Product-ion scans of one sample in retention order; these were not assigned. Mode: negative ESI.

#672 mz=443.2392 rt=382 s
112.9849 100
281.2492 76
365.1647 92
366.1646 68

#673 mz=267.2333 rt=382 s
206.1639 10
267.2326 100

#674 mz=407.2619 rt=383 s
152.9661 9
389.2539 100
390.2568 24
391.2459 5
391.2592 5
407.2641 25

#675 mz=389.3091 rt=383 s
329.2875 100

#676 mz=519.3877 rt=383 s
112.9862 93
473.3755 100
474.3875 95

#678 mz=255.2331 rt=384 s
255.2331 100

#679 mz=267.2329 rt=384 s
267.2326 100

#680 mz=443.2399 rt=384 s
365.1423 73
365.1654 84
407.2662 100

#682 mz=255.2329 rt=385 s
254.2172 7
255.2324 100

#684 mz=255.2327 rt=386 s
255.2332 100

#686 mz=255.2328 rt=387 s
255.2318 100

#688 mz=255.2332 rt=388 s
193.0850 5
255.2323 100

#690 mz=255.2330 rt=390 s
255.2331 100
255.2721 1

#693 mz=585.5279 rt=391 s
255.2332 100
256.2368 15

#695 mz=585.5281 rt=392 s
255.2332 100
256.2358 14

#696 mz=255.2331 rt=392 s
237.2212 2
255.2328 100

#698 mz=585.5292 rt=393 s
255.2336 100
256.2368 14

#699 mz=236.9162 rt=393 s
156.9435 70
219.0850 100

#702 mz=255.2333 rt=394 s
237.2243 1
255.2330 100

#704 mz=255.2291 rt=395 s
190.8856 100
237.2229 85

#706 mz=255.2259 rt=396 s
237.2203 100

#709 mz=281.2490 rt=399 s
281.2486 100

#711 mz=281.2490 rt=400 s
281.2490 100

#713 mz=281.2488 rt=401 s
281.2490 100

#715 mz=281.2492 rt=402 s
281.2484 100

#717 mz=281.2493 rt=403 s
281.2488 100

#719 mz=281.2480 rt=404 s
281.2496 100

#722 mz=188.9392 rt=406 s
126.9059 100
188.9417 14

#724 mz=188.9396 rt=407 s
126.9053 100

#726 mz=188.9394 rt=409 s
126.9051 100

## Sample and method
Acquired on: Bruker timsTOF
Study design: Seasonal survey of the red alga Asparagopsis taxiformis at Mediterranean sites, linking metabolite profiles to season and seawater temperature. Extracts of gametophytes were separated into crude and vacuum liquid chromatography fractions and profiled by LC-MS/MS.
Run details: run type: blank; chromatography: Reversed phase; Phenomenex Kinetex C18 (50 x 2.1mm,1.7um); season: no; material: Gametophyte of algae; month: no
Title: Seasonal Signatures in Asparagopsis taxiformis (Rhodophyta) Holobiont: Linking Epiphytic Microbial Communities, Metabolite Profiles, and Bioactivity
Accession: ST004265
